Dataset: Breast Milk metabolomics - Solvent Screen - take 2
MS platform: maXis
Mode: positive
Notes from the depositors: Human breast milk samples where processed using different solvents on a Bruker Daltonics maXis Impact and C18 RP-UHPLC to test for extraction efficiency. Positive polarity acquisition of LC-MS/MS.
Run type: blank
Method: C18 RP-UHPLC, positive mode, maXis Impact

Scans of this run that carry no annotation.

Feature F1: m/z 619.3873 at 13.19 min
[200.077, 12]; [221.122, 11]; [268.827, 11]
[307.207, 11]; [366.955, 10]; [371.991, 10]
[393.978, 12]; [416.970, 11]; [449.230, 10]
[457.272, 11]; [478.006, 11]; [489.007, 11]
[540.018, 15]; [573.378, 10]; [574.384, 17]
[575.415, 11]; [617.435, 37]; [619.390, 100]

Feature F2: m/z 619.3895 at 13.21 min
[76.003, 9]; [143.024, 11]; [232.944, 11]
[245.950, 11]; [257.024, 9]; [294.956, 11]
[369.034, 10]; [385.319, 10]; [400.238, 10]
[478.006, 10]; [515.341, 10]; [516.364, 12]
[540.019, 24]; [559.879, 10]; [573.387, 26]
[574.417, 16]; [617.433, 13]; [619.390, 100]

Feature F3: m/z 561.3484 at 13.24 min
[158.972, 12]; [265.171, 9]; [282.295, 11]
[349.225, 9]; [357.160, 9]; [383.671, 9]
[392.380, 9]; [396.102, 14]; [397.302, 9]
[470.392, 9]; [497.305, 12]; [507.359, 11]
[515.337, 15]; [516.349, 20]; [559.025, 10]
[559.407, 89]; [559.542, 65]; [561.350, 100]

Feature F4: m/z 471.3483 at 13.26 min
[115.966, 7]; [117.966, 9]; [141.916, 8]
[149.955, 10]; [164.092, 9]; [186.908, 8]
[189.119, 9]; [196.996, 9]; [203.968, 8]
[206.992, 8]; [243.974, 8]; [255.992, 8]
[339.163, 12]; [354.085, 8]; [387.969, 9]
[423.982, 7]; [469.004, 7]; [471.347, 100]

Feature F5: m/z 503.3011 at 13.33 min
[77.022, 14]; [119.960, 19]; [168.086, 10]
[271.992, 11]; [319.289, 10]; [348.773, 14]
[376.063, 10]; [399.254, 15]; [400.269, 12]
[401.272, 10]; [407.151, 10]; [431.711, 10]
[437.208, 14]; [444.360, 10]; [447.294, 11]
[457.290, 21]; [458.293, 22]; [503.302, 100]

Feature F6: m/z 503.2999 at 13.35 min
[116.081, 14]; [117.963, 11]; [118.969, 9]
[140.006, 10]; [168.988, 12]; [188.913, 12]
[198.110, 10]; [201.008, 10]; [204.035, 9]
[213.021, 10]; [286.995, 12]; [361.918, 11]
[400.280, 11]; [457.289, 32]; [469.277, 11]
[501.346, 22]; [501.399, 12]; [503.303, 100]

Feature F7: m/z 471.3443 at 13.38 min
[93.074, 12]; [115.969, 17]; [135.086, 13]
[167.114, 11]; [223.107, 11]; [242.979, 10]
[259.223, 10]; [307.167, 11]; [336.030, 11]
[385.476, 10]; [387.203, 10]; [398.694, 10]
[406.785, 10]; [427.272, 10]; [427.396, 10]
[453.380, 10]; [469.413, 10]; [471.345, 100]

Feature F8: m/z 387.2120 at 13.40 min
[108.090, 12]; [133.001, 8]; [144.938, 8]
[148.001, 9]; [149.028, 8]; [161.034, 8]
[177.174, 7]; [222.996, 8]; [227.184, 8]
[229.868, 8]; [283.161, 12]; [295.196, 13]
[324.335, 8]; [341.206, 30]; [342.208, 25]
[349.333, 7]; [385.275, 39]; [387.212, 100]

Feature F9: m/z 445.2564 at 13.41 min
[89.065, 9]; [90.980, 9]; [115.967, 9]
[174.013, 12]; [177.026, 8]; [216.981, 8]
[229.178, 8]; [243.066, 11]; [284.130, 8]
[341.204, 13]; [358.198, 9]; [379.977, 8]
[399.250, 25]; [400.251, 14]; [431.054, 9]
[443.270, 11]; [443.335, 20]; [445.256, 100]

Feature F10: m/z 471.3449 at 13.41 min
[115.969, 7]; [181.829, 8]; [190.978, 6]
[205.027, 7]; [209.153, 6]; [212.997, 6]
[221.201, 7]; [238.922, 8]; [258.916, 6]
[344.940, 6]; [357.217, 6]; [371.254, 6]
[382.189, 8]; [443.357, 6]; [468.540, 7]
[469.328, 9]; [469.375, 7]; [471.345, 100]

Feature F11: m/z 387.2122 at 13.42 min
[52.043, 10]; [82.950, 10]; [116.975, 7]
[146.058, 6]; [148.970, 8]; [203.073, 7]
[213.020, 7]; [237.149, 8]; [250.958, 7]
[283.160, 14]; [283.195, 7]; [292.966, 8]
[324.329, 8]; [329.048, 8]; [341.210, 33]
[385.267, 40]; [385.350, 8]; [387.212, 100]

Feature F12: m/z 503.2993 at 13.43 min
[142.918, 8]; [180.115, 8]; [217.025, 7]
[237.032, 7]; [241.130, 7]; [286.066, 7]
[295.196, 10]; [330.076, 8]; [341.216, 7]
[399.249, 7]; [445.847, 8]; [457.291, 30]
[457.336, 14]; [458.294, 9]; [459.274, 7]
[501.327, 10]; [501.379, 20]; [503.297, 100]

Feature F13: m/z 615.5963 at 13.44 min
[83.086, 7]; [87.046, 8]; [126.033, 9]
[181.015, 9]; [256.073, 8]; [297.112, 8]
[319.198, 7]; [402.083, 7]; [446.993, 7]
[527.377, 8]; [542.287, 9]; [545.007, 7]
[573.369, 14]; [589.921, 8]; [612.412, 10]
[612.513, 8]; [612.918, 8]; [615.596, 100]

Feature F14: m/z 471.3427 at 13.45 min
[108.069, 7]; [115.967, 15]; [117.966, 9]
[185.972, 8]; [231.022, 7]; [251.235, 9]
[252.920, 7]; [268.995, 8]; [290.060, 12]
[300.989, 7]; [315.168, 7]; [402.226, 9]
[425.332, 6]; [431.007, 7]; [455.828, 8]
[469.331, 6]; [469.404, 6]; [471.343, 100]

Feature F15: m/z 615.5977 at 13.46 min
[87.046, 6]; [107.970, 5]; [117.962, 5]
[123.121, 5]; [133.983, 5]; [149.050, 5]
[156.010, 5]; [158.994, 5]; [162.999, 5]
[167.065, 5]; [271.040, 6]; [461.260, 5]
[573.372, 6]; [589.944, 5]; [594.903, 5]
[595.923, 5]; [612.915, 6]; [615.597, 100]

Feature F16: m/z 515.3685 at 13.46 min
[181.952, 10]; [190.908, 9]; [233.191, 9]
[245.028, 9]; [247.202, 9]; [260.995, 11]
[283.281, 10]; [336.948, 9]; [348.129, 9]
[350.157, 9]; [421.999, 9]; [441.817, 10]
[449.277, 9]; [451.999, 9]; [469.336, 15]
[470.326, 12]; [478.279, 10]; [515.369, 100]

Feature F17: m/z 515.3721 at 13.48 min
[129.958, 7]; [137.066, 7]; [151.152, 6]
[189.030, 5]; [189.175, 5]; [229.132, 6]
[257.280, 5]; [285.166, 5]; [333.088, 6]
[372.696, 5]; [457.469, 5]; [467.271, 5]
[469.328, 15]; [470.320, 5]; [473.283, 8]
[509.889, 6]; [513.378, 5]; [515.372, 100]

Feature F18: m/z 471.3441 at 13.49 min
[117.964, 9]; [122.985, 9]; [132.994, 12]
[165.108, 8]; [200.808, 7]; [214.013, 10]
[272.020, 8]; [293.065, 8]; [305.254, 7]
[309.803, 7]; [403.268, 10]; [425.296, 10]
[425.930, 9]; [427.290, 8]; [451.358, 7]
[469.224, 7]; [469.398, 10]; [471.345, 100]

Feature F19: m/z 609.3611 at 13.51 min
[152.998, 11]; [220.855, 10]; [241.121, 10]
[248.141, 9]; [254.891, 9]; [275.085, 11]
[310.322, 13]; [325.947, 10]; [328.363, 9]
[357.984, 9]; [441.025, 9]; [450.000, 11]
[543.969, 11]; [559.594, 12]; [588.396, 9]
[606.409, 13]; [607.327, 13]; [609.360, 100]

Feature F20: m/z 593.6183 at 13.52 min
[107.053, 11]; [115.969, 12]; [147.999, 14]
[206.813, 11]; [234.989, 9]; [244.078, 10]
[251.942, 11]; [282.292, 12]; [299.096, 10]
[309.335, 30]; [310.324, 100]; [311.325, 35]
[312.331, 15]; [327.346, 30]; [328.343, 18]
[329.001, 13]; [424.180, 9]; [461.018, 13]

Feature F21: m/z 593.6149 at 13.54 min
[187.164, 9]; [235.111, 11]; [257.127, 8]
[286.146, 8]; [287.985, 10]; [288.063, 9]
[309.072, 11]; [309.338, 28]; [310.322, 100]
[311.333, 17]; [313.331, 10]; [322.982, 9]
[327.350, 48]; [357.235, 8]; [386.990, 10]
[570.969, 9]; [591.412, 10]; [593.622, 19]

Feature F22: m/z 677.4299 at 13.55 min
[111.041, 8]; [115.967, 11]; [152.057, 8]
[175.184, 7]; [241.108, 8]; [244.099, 7]
[280.122, 7]; [292.983, 7]; [385.085, 7]
[444.332, 8]; [494.992, 9]; [495.272, 8]
[582.402, 8]; [631.420, 9]; [632.434, 7]
[652.505, 9]; [675.465, 14]; [677.431, 100]

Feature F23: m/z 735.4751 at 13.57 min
[96.969, 14]; [117.973, 11]; [155.019, 10]
[159.047, 13]; [203.150, 12]; [242.301, 11]
[254.980, 11]; [424.807, 10]; [437.067, 10]
[507.092, 14]; [603.274, 10]; [638.054, 11]
[654.071, 13]; [669.963, 12]; [689.936, 9]
[698.842, 12]; [733.520, 10]; [735.477, 100]

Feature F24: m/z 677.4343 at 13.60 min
[158.969, 6]; [215.044, 7]; [363.133, 8]
[480.274, 7]; [507.365, 7]; [510.033, 7]
[555.093, 6]; [572.701, 7]; [586.022, 8]
[595.357, 7]; [607.481, 7]; [611.398, 6]
[634.273, 7]; [661.659, 8]; [661.976, 6]
[662.713, 6]; [675.475, 23]; [677.432, 100]

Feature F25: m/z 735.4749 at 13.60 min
[115.969, 11]; [124.090, 14]; [129.985, 11]
[132.989, 10]; [198.087, 14]; [199.006, 11]
[295.196, 9]; [431.000, 9]; [488.996, 10]
[501.142, 11]; [571.992, 11]; [593.989, 11]
[597.012, 11]; [689.462, 9]; [697.025, 10]
[733.349, 10]; [733.520, 35]; [735.479, 100]

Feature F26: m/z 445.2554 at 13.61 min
[111.081, 11]; [118.970, 10]; [119.968, 11]
[123.060, 12]; [135.005, 9]; [149.091, 12]
[199.020, 11]; [215.093, 10]; [250.237, 10]
[268.031, 10]; [270.968, 9]; [341.206, 16]
[353.243, 9]; [378.091, 12]; [399.245, 41]
[400.248, 10]; [443.304, 17]; [445.252, 100]

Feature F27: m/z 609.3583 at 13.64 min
[89.063, 14]; [145.088, 11]; [174.979, 11]
[209.069, 11]; [212.145, 11]; [215.000, 11]
[282.286, 13]; [302.184, 12]; [303.849, 14]
[313.108, 11]; [332.131, 12]; [371.128, 11]
[473.279, 11]; [515.388, 11]; [588.414, 17]
[588.909, 12]; [607.341, 18]; [609.364, 100]

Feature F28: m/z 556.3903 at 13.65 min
[89.060, 100]; [118.969, 80]; [122.074, 73]
[133.090, 62]; [183.180, 58]; [215.993, 61]
[251.933, 76]; [255.260, 75]; [309.090, 64]
[316.325, 62]; [419.179, 71]; [455.244, 61]
[486.963, 79]; [525.868, 79]; [530.366, 86]
[530.872, 65]; [534.009, 63]; [553.868, 83]

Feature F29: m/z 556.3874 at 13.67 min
[87.047, 100]; [130.162, 32]; [174.972, 39]
[184.985, 42]; [205.159, 36]; [216.037, 34]
[226.077, 39]; [274.074, 31]; [277.034, 32]
[291.062, 36]; [327.215, 32]; [329.287, 31]
[530.347, 34]; [530.397, 36]; [536.375, 46]
[553.357, 37]; [553.639, 32]; [554.851, 34]

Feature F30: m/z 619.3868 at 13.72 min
[115.963, 8]; [184.907, 7]; [208.963, 8]
[291.238, 7]; [349.977, 7]; [399.255, 7]
[525.322, 9]; [540.016, 10]; [540.042, 9]
[558.041, 12]; [573.378, 10]; [573.464, 9]
[583.341, 8]; [616.604, 28]; [617.418, 26]
[617.609, 16]; [617.811, 8]; [619.390, 100]

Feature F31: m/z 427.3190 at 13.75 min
[115.968, 8]; [133.977, 8]; [142.912, 8]
[147.089, 8]; [163.006, 7]; [174.039, 7]
[177.016, 10]; [181.053, 7]; [190.984, 7]
[229.154, 9]; [316.025, 10]; [320.000, 8]
[342.968, 9]; [343.193, 7]; [378.252, 10]
[413.292, 11]; [425.464, 8]; [427.318, 100]

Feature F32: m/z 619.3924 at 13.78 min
[119.958, 8]; [160.997, 10]; [192.011, 9]
[255.001, 7]; [277.148, 7]; [287.954, 8]
[316.232, 8]; [336.375, 10]; [498.976, 8]
[511.933, 8]; [515.384, 7]; [540.028, 11]
[558.044, 9]; [573.383, 11]; [574.394, 8]
[616.608, 17]; [617.433, 20]; [619.390, 100]

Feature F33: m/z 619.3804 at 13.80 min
[100.940, 8]; [117.963, 6]; [212.038, 6]
[257.141, 6]; [291.944, 7]; [312.954, 7]
[395.968, 6]; [433.223, 6]; [477.995, 8]
[479.011, 6]; [540.022, 13]; [558.041, 6]
[573.368, 10]; [583.061, 6]; [616.597, 13]
[617.410, 7]; [617.449, 11]; [619.381, 100]

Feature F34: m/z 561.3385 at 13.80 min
[90.983, 14]; [115.969, 9]; [130.165, 7]
[134.038, 9]; [164.051, 8]; [222.985, 16]
[226.958, 8]; [342.946, 8]; [457.283, 9]
[481.037, 12]; [515.334, 30]; [516.333, 11]
[536.377, 8]; [537.400, 8]; [546.382, 7]
[559.394, 72]; [559.527, 54]; [561.336, 100]

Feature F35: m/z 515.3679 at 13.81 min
[113.138, 12]; [115.966, 16]; [160.005, 10]
[205.099, 10]; [231.021, 10]; [233.162, 10]
[283.259, 15]; [296.972, 10]; [310.809, 10]
[349.181, 9]; [403.021, 11]; [451.004, 9]
[455.410, 9]; [469.332, 11]; [469.401, 10]
[471.360, 10]; [473.164, 10]; [515.370, 100]

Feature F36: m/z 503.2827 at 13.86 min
[109.101, 9]; [115.969, 8]; [227.163, 8]
[233.071, 8]; [292.942, 10]; [323.038, 8]
[356.963, 8]; [394.969, 8]; [399.234, 17]
[402.667, 8]; [411.267, 10]; [412.268, 9]
[457.271, 28]; [458.277, 15]; [459.293, 9]
[460.349, 9]; [501.365, 10]; [503.283, 100]

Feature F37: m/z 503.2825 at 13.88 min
[115.966, 8]; [117.956, 8]; [184.076, 7]
[189.943, 8]; [221.042, 7]; [222.985, 7]
[275.042, 7]; [337.083, 7]; [399.235, 8]
[400.237, 12]; [443.329, 15]; [457.280, 21]
[458.279, 12]; [459.280, 9]; [500.422, 8]
[501.351, 12]; [501.386, 9]; [503.279, 100]

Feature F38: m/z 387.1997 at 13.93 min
[111.976, 10]; [115.968, 14]; [132.944, 10]
[191.172, 9]; [196.997, 7]; [218.873, 9]
[237.141, 7]; [251.051, 8]; [296.185, 10]
[299.148, 7]; [307.966, 9]; [319.202, 10]
[341.195, 41]; [341.983, 8]; [342.196, 22]
[374.436, 11]; [385.255, 38]; [387.198, 100]

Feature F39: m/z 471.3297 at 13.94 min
[133.097, 8]; [168.964, 12]; [194.006, 8]
[196.971, 12]; [215.069, 10]; [227.197, 13]
[232.032, 9]; [249.092, 8]; [263.899, 8]
[301.007, 13]; [326.130, 8]; [337.109, 8]
[349.359, 8]; [356.266, 7]; [379.310, 8]
[385.245, 8]; [410.940, 8]; [471.331, 100]

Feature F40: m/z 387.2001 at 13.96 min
[115.966, 9]; [117.963, 11]; [132.987, 9]
[187.164, 14]; [189.070, 14]; [244.856, 10]
[245.077, 12]; [251.136, 13]; [261.139, 10]
[283.153, 10]; [324.327, 16]; [324.674, 10]
[341.192, 56]; [342.197, 22]; [376.227, 9]
[385.201, 11]; [385.257, 62]; [387.200, 100]

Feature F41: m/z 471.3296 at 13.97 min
[126.970, 12]; [161.024, 9]; [177.168, 10]
[181.015, 11]; [185.886, 9]; [191.074, 14]
[242.281, 11]; [292.821, 9]; [301.056, 11]
[304.973, 9]; [336.785, 9]; [405.206, 10]
[407.964, 13]; [413.245, 11]; [427.257, 14]
[466.655, 13]; [469.369, 11]; [471.328, 100]
